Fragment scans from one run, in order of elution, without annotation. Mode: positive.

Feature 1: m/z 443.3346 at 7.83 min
mass/charge  Abundance
85.0636  107
102.0984  125
111.0789  123
131.0024  92
142.9528  68
184.1631  96
184.9381  123
196.0065  88
198.9704  109
199.9867  88
233.1679  92
269.1653  68
283.2659  203
284.2721  105
284.3023  88
285.2650  119
301.2973  80
321.2072  84
340.3214  145
341.3296  94
360.1144  88
385.1758  90
395.3423  72
399.2450  90
440.4097  107
441.3928  80
443.3352  999

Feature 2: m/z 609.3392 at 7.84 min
mass/charge  Abundance
118.0503  65
131.0706  30
137.1218  71
145.0639  54
158.1228  51
164.9258  27
175.0372  51
178.1330  105
189.0890  35
194.1215  50
213.0367  60
242.2885  49
264.1702  38
264.2634  50
272.8763  25
280.1913  60
289.0545  40
296.2055  64
303.2292  51
311.2462  47
327.1950  30
331.3069  25
343.2091  43
357.2232  57
364.8261  41
385.2460  39
406.3582  40
467.3826  90
468.3770  43
469.3155  37
469.4016  27
532.7827  44
559.5576  32
561.2752  24
585.0065  45
609.3395  999

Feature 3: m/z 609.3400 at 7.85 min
mass/charge  Abundance
178.1384  69
197.1158  44
207.1020  44
208.0986  47
210.9097  40
211.0944  68
267.2773  58
278.1324  75
280.8507  43
310.9764  70
313.2626  58
322.2413  101
330.8802  42
331.0140  84
336.0529  49
339.1391  52
351.2375  46
359.4133  58
373.1541  66
413.8619  64
416.2675  56
422.9739  43
423.2929  42
469.3889  57
512.4933  50
535.4153  38
546.3718  59
563.3543  44
570.2922  36
600.9219  45
603.9273  30
606.4310  33
607.4203  52
609.3394  999

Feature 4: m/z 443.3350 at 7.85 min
mass/charge  Abundance
99.0524  217
126.0516  127
144.9324  102
154.1094  133
177.1581  81
184.0769  138
210.0502  104
221.2764  95
228.1176  115
229.1997  156
242.0690  63
244.1208  138
264.2668  124
266.2968  97
269.1753  129
283.2624  145
284.2637  72
285.2786  108
287.2697  108
288.1531  122
307.1778  145
309.1808  72
311.2920  99
340.3189  108
341.3243  54
344.8516  142
345.2800  77
351.9867  88
364.2836  118
399.2271  90
413.1263  88
440.4103  99
443.3349  999

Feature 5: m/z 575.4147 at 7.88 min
mass/charge  Abundance
91.0523  104
134.0665  80
137.0963  106
138.1223  50
156.0749  70
164.9386  53
177.1078  82
184.0796  103
191.0815  115
198.8583  58
204.0012  60
215.0550  94
227.1758  87
241.0556  86
242.2886  108
265.2727  67
266.2773  77
267.0271  65
268.1229  65
277.0758  101
281.1739  56
294.3577  74
301.1973  82
340.1684  55
343.2256  96
345.2393  44
353.0802  89
366.8413  80
376.6989  62
444.2942  56
453.2593  53
559.5908  62
564.9878  62
573.3589  99
575.4125  999

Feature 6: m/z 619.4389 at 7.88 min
mass/charge  Abundance
134.0921  228
184.0742  219
185.0869  247
209.1207  243
234.8831  290
243.2984  233
247.9308  214
251.1997  252
271.1585  205
274.9377  276
291.9378  281
321.2438  814
322.2491  328
341.3243  190
349.9645  271
368.3391  271
373.9646  243
374.0031  228
374.2453  195
382.3449  281
384.7157  290
393.9731  247
413.9751  209
459.9791  243
475.9877  495
477.9959  219
478.9939  181
481.1891  224
499.1086  262
521.4557  228
540.0073  804
540.0986  200
555.4089  219
558.0189  561
586.3248  233
619.4304  999

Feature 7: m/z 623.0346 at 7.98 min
mass/charge  Abundance
99.9944  251
124.0246  323
124.9983  265
167.0747  256
190.9717  265
200.8508  246
208.9685  381
239.1246  280
264.2732  251
273.1262  241
282.2818  256
287.3237  232
291.9448  261
332.9555  270
333.1804  261
337.2690  328
339.3333  275
353.9581  232
395.9674  492
427.9229  246
442.7748  246
456.0022  420
458.9653  309
476.0101  232
477.9875  425
526.4155  232
540.0027  507
541.0150  328
558.0115  285
561.3978  290
617.9647  294
619.4411  251
620.4406  371
621.3889  294
621.4407  420
623.0311  999

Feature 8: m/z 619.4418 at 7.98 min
mass/charge  Abundance
80.9476  396
113.0232  337
133.0031  402
161.1443  278
166.9258  296
168.0061  278
184.0743  236
191.9546  325
194.0801  301
204.9707  349
247.9998  248
274.9261  301
276.1868  355
317.2545  467
322.7412  260
325.2422  372
331.9733  390
344.2319  278
372.9507  236
393.9726  254
410.9677  355
415.9838  307
416.9655  290
426.4028  343
437.1918  313
455.9781  301
459.2719  248
477.9964  556
538.0129  266
540.0005  904
541.0062  443
542.0178  278
558.0137  272
558.5660  301
563.2507  301
619.4337  999

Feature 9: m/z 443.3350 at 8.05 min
mass/charge  Abundance
130.1553  118
147.1111  126
151.0844  105
164.9312  105
176.0620  114
199.0772  120
221.1850  53
232.0859  72
245.2217  103
357.0397  107
385.1725  116
399.2461  107
402.3696  99
441.3206  70
443.3315  999

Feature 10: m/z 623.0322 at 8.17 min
mass/charge  Abundance
99.9984  197
125.9927  240
237.1307  256
264.2677  338
292.9408  264
293.8635  185
310.9906  216
311.9377  335
329.2047  193
329.9576  641
332.0022  193
351.9625  224
355.0103  212
363.3169  205
411.9878  240
414.9789  201
434.9916  189
439.3765  201
455.9746  181
456.0034  264
457.9978  201
470.7855  189
475.9865  185
477.9881  590
490.5792  220
537.0634  189
540.0045  893
540.0712  236
541.0066  193
541.0740  181
558.0162  413
607.3176  220
608.5085  201
619.3719  299
621.4235  232
623.0320  999

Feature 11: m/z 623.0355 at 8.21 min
mass/charge  Abundance
125.9936  327
140.0751  289
164.1074  383
228.9709  394
264.2682  494
264.3087  294
280.1947  255
282.2867  327
291.9344  294
303.0804  250
303.9496  244
310.9973  361
311.9410  261
315.9597  344
329.9594  327
335.2479  361
349.2916  267
362.1694  289
371.9645  355
374.2990  267
375.9623  250
393.9247  322
393.9679  427
397.3527  277
449.2941  311
455.9858  766
475.9916  566
477.9865  383
497.2745  289
519.9813  538
540.0079  944
541.0023  283
558.0128  294
559.0102  283
596.2916  311
623.0322  999

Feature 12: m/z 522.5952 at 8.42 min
mass/charge  Abundance
89.0771  108
110.1047  137
151.1573  110
159.1166  96
184.0713  58
190.9659  131
197.1156  96
209.0745  114
221.1608  54
252.2655  89
270.3184  179
282.2713  89
379.3072  114
383.3503  104
384.3489  125
395.3065  56
425.3848  83
426.2339  79
427.2728  127
455.1143  104
492.8220  71
504.2996  116
519.2718  102
519.3057  69
520.2620  54
520.5839  75
522.5985  999

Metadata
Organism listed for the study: Homo sapiens
MS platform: maXis
Preparation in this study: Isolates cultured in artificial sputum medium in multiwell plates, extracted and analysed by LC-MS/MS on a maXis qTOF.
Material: culture
Medium: artificial sputum medium
Data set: CF Strains ASM Media
